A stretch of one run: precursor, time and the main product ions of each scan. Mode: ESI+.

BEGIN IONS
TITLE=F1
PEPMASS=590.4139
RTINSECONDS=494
81.0301 19
99.0782 36
101.0947 12
115.0737 21
117.0892 70
157.1208 100
175.1312 55
176.1321 10
177.1158 18
215.1626 46
233.1732 34
264.1815 10
273.2040 23
291.2164 11
353.2249 12
371.2456 18
407.3058 11
429.2799 12
END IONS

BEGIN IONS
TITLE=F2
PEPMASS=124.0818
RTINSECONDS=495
83.0623 5
107.0625 5
124.0851 100
END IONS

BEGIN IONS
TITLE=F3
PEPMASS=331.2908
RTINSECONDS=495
125.1305 74
244.8463 49
273.0795 68
298.1935 70
302.8128 100
313.2933 45
314.2856 63
329.1479 51
329.1996 85
END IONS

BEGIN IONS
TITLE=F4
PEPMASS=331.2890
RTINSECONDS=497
99.0600 35
111.0598 21
149.0618 26
162.0426 18
162.9018 100
228.8908 28
251.2669 25
252.8335 27
253.2450 28
259.9163 7
308.9068 17
314.3250 23
315.1216 18
315.2830 26
329.1802 10
END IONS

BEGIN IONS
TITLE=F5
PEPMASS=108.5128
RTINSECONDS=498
93.4164 9
99.5110 73
100.0139 100
106.0163 63
END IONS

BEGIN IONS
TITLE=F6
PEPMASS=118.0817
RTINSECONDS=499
117.0669 18
118.0853 100
END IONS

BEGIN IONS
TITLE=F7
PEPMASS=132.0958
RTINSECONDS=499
86.0905 100
87.1037 81
107.0115 88
111.0155 46
117.0038 97
END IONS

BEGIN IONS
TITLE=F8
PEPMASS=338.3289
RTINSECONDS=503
81.0668 13
95.0878 34
98.0700 21
111.0796 24
111.1131 17
128.1038 15
139.1043 17
139.1456 14
167.1406 18
192.1850 16
196.1727 16
198.1826 19
209.1853 19
265.2511 14
290.8928 15
304.2998 19
321.3133 100
323.3182 14
END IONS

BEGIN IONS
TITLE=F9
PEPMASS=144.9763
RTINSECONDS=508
121.9642 100
END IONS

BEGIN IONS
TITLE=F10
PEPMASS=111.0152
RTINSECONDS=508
99.5112 100
100.5111 36
103.5751 19
108.5165 92
109.5142 32
END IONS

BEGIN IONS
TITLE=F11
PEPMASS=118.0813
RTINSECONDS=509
118.0841 100
END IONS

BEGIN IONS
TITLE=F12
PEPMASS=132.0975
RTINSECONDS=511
86.0955 72
98.9602 98
100.0150 100
115.9661 88
117.9569 90
END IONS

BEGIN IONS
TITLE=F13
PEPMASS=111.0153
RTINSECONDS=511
110.0709 100
111.0594 66
111.0740 43
111.0909 66
END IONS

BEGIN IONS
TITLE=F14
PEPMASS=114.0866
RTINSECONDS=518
114.0628 15
114.0907 100
114.1170 10
END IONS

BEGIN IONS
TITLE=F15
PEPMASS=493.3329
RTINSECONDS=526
99.1178 26
167.1070 21
184.8865 24
200.0464 24
229.0106 20
268.2625 19
270.8644 20
276.9738 12
280.2640 22
304.8473 5
325.1859 6
327.2521 100
328.0059 11
328.2589 21
328.9207 17
349.2414 16
414.2931 17
491.3241 4
END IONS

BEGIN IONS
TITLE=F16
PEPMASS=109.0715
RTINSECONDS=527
108.5189 23
109.0765 100
END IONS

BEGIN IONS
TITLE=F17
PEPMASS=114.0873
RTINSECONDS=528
113.0681 15
114.0532 24
114.0917 100
114.4994 4
114.5416 7
END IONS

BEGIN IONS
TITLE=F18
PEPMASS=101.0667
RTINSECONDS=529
101.0693 100
101.0883 17
101.2399 10
END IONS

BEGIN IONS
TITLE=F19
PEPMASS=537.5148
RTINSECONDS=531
200.9261 3
208.8771 2
281.2932 23
282.2782 100
283.2816 19
299.3073 8
300.3063 4
301.3056 2
305.1331 3
327.3404 2
457.2974 2
505.3307 2
END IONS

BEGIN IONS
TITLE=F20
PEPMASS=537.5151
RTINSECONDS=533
254.2445 2
281.2967 20
282.2781 100
283.2849 13
284.2873 4
299.3054 20
299.3452 3
300.3063 7
310.3061 2
END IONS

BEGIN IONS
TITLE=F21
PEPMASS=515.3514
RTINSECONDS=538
105.0899 93
162.0529 54
164.9062 50
168.9134 100
172.1206 88
228.0315 27
267.9717 56
365.1332 31
426.7939 38
481.3654 26
489.3149 57
495.8601 93
506.3324 39
END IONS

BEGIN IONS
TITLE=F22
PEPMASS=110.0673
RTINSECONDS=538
108.9362 16
110.0696 100
END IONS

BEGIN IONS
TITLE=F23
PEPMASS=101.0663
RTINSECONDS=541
101.0704 100
END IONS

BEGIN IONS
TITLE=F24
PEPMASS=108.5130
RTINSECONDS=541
108.0751 100
END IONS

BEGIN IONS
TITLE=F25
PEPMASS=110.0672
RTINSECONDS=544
109.0761 36
110.0706 100
END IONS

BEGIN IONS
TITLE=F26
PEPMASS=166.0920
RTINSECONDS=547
106.0699 56
122.0789 44
124.0844 54
144.1089 10
149.0670 100
END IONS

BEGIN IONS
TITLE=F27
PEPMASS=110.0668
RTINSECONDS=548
99.9877 10
100.1058 7
110.0703 100
END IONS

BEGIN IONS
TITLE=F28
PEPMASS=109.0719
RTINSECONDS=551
99.5118 60
109.0730 100
END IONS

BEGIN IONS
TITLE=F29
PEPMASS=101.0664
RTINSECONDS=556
100.0743 27
101.0705 100
101.1073 29
101.1463 8
END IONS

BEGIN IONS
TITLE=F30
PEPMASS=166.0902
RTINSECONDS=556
83.0602 80
124.0860 100
139.1270 28
148.0876 24
END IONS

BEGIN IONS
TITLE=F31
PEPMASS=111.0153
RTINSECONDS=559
101.0104 100
108.9113 59
END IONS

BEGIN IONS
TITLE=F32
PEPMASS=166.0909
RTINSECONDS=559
124.0863 100
126.0858 42
END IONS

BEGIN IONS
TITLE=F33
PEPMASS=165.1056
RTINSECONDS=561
84.0769 47
124.0816 100
138.0865 39
148.0870 54
END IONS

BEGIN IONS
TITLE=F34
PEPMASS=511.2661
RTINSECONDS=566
142.9372 100
143.9448 6
145.1378 4
160.9341 9
160.9467 8
162.9452 9
175.0539 6
208.8896 7
267.8034 5
268.8589 6
282.2746 6
287.1936 6
465.0024 7
469.3808 12
470.3755 6
490.8030 5
490.9853 4
508.4394 6
END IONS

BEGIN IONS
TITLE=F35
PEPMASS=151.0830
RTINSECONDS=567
110.0721 76
120.9609 100
124.1171 95
147.9979 15
END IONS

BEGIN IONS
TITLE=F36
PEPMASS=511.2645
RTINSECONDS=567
115.9626 4
120.0026 4
142.9382 100
144.9333 5
160.9491 11
168.9208 4
183.9644 5
185.9404 4
186.9464 5
268.8504 4
288.8765 5
317.2047 5
341.8125 5
355.8032 4
420.9390 3
469.3695 9
470.3892 4
492.9995 4
END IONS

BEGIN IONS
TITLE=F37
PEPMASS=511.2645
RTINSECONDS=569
142.9373 100
143.9398 4
144.9334 7
160.9487 17
178.9590 4
217.0997 3
287.1799 3
469.3753 3
470.0406 2
492.4371 3
END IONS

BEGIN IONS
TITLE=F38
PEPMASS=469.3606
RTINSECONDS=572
169.0410 69
208.9031 47
254.7436 24
280.8443 100
284.8066 60
287.1801 61
301.1240 76
304.9928 89
314.3098 17
346.0047 16
449.3677 59
450.8140 71
451.3137 34
453.2940 37
END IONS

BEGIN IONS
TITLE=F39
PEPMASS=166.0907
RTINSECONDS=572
108.0762 8
124.0842 46
125.0796 13
147.0916 18
166.0943 100
END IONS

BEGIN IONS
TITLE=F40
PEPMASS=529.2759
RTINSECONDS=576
142.9373 100
144.9329 17
158.9106 9
160.9518 25
190.9694 9
355.1087 2
393.1538 8
424.2243 10
447.0099 7
505.6858 3
511.2836 82
511.4177 9
512.2963 11
513.2717 5
526.3871 6
527.2793 12
END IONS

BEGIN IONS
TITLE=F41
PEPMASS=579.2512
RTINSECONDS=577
107.9662 9
128.1505 10
142.9392 10
164.9191 100
164.9860 9
166.9324 8
181.0783 7
210.9356 11
239.1473 6
267.1544 9
296.2050 6
337.1061 9
371.2354 5
401.8736 6
463.9547 10
568.0590 8
577.3412 7
577.4977 7
END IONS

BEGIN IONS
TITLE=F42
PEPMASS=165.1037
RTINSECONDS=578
84.0651 100
96.9212 79
124.0856 84
136.0962 63
END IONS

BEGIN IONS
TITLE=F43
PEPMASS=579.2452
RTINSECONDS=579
81.0288 11
142.1635 9
142.9389 8
164.9215 100
191.8960 11
210.9237 50
249.0545 9
252.2320 11
264.0704 7
314.0192 9
368.8140 9
390.9766 14
410.9806 7
411.7804 7
532.8859 8
569.0363 12
569.6857 11
570.0168 12
END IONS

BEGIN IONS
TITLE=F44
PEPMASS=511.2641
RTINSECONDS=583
142.9378 100
143.9370 4
160.9519 11
216.9250 6
226.2109 7
254.2514 5
255.2706 5
262.8565 4
271.2756 12
282.2790 9
299.3139 5
310.3283 7
344.7912 5
444.9509 5
469.3990 5
488.9924 3
490.8211 6
509.5041 15
END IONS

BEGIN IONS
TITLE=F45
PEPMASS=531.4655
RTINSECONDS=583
142.9399 100
151.9843 40
160.9509 22
239.1561 28
241.0826 25
246.2041 34
282.2877 27
285.0278 31
344.9688 24
362.9236 26
373.0578 22
511.2781 58
512.2803 52
512.4288 24
513.2693 21
514.2830 27
529.2849 27
529.3286 24
END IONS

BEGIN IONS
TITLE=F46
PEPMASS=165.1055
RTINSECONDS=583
124.0914 100
125.0725 54
125.1410 33
148.0834 21
END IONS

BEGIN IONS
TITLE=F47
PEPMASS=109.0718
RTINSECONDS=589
109.0734 100
109.1907 4
END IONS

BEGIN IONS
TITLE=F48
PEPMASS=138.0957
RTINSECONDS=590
137.0618 20
137.1073 73
138.1035 100
END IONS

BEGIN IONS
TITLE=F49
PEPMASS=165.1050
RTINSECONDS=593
80.9428 51
122.0681 36
124.0881 100
125.0808 59
126.0469 11
136.0721 32
149.0941 46
END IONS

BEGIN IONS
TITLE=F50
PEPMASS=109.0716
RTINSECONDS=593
84.7731 3
109.0734 100
END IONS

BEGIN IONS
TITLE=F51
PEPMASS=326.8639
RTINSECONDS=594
90.9749 15
98.9696 18
101.0097 5
158.9625 100
208.9140 19
245.1459 14
267.9065 17
282.8156 14
325.2719 15
END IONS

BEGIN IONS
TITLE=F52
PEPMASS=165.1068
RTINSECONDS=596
106.0637 48
111.0997 19
120.0804 39
124.0851 100
125.0715 27
125.0880 30
144.1857 7
147.0905 28
148.0883 95
149.0712 31
149.0900 45
END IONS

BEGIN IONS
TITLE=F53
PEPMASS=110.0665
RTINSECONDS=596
79.1661 100
END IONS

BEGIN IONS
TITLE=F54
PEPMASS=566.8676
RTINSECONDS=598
158.9628 34
226.9495 100
248.2394 20
294.9453 15
298.8658 20
302.1078 16
362.9217 41
377.8743 26
390.8334 20
396.8001 22
430.9194 90
431.9166 16
454.7562 23
519.8301 22
529.7408 17
533.1549 17
536.8630 16
564.6258 19
END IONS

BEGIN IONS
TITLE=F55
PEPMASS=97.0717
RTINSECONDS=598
96.0099 2
97.0753 100
97.5155 13
END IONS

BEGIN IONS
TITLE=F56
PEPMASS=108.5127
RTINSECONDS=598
87.0043 26
88.0004 35
88.0231 61
89.0081 12
89.9526 15
96.0083 37
96.0859 11
97.0098 52
97.0265 73
98.0126 100
100.0132 34
100.0340 20
106.0114 22
END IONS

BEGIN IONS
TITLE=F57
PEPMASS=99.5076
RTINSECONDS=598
74.9462 8
78.9997 13
79.0154 32
81.9353 10
87.0030 36
87.9998 27
88.0217 97
90.0006 16
91.0242 26
92.9483 6
97.0094 26
97.0258 100
98.0069 13
END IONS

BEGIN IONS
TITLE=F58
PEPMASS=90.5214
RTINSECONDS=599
79.0165 72
88.0219 100
88.9076 4
END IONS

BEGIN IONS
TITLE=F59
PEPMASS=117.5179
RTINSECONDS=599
85.9448 61
99.0013 10
100.0251 38
109.0282 100
114.9556 32
END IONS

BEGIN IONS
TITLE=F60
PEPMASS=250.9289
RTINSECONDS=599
140.9188 11
158.9283 32
176.9397 9
186.9231 17
194.9476 18
197.9139 10
204.9272 14
208.9582 10
210.9453 9
214.9158 100
219.9289 17
222.9445 58
228.9542 11
229.9521 12
232.9290 100
233.9349 15
236.9435 9
246.9976 13
END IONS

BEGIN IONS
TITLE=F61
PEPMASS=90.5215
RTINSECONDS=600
79.0161 32
81.0694 4
87.0056 30
88.0219 100
END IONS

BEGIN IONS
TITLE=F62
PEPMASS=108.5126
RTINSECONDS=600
86.0085 7
86.0222 5
87.0031 100
89.9612 6
90.9469 37
96.0109 20
98.0114 26
98.8814 3
105.0151 14
END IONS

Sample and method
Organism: Homo sapiens
MS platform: maXis
Preparation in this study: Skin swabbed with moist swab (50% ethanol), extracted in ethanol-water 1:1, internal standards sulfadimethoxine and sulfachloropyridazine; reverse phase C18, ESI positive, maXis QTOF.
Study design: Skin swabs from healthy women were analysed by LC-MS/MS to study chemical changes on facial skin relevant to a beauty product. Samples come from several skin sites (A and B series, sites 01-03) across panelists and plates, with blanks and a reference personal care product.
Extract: ethanol-water 1:1
Clinical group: healthy
Material: facial skin swab
Method: C18 reverse phase, ESI positive, maXis
Study: Shiseido skin samples
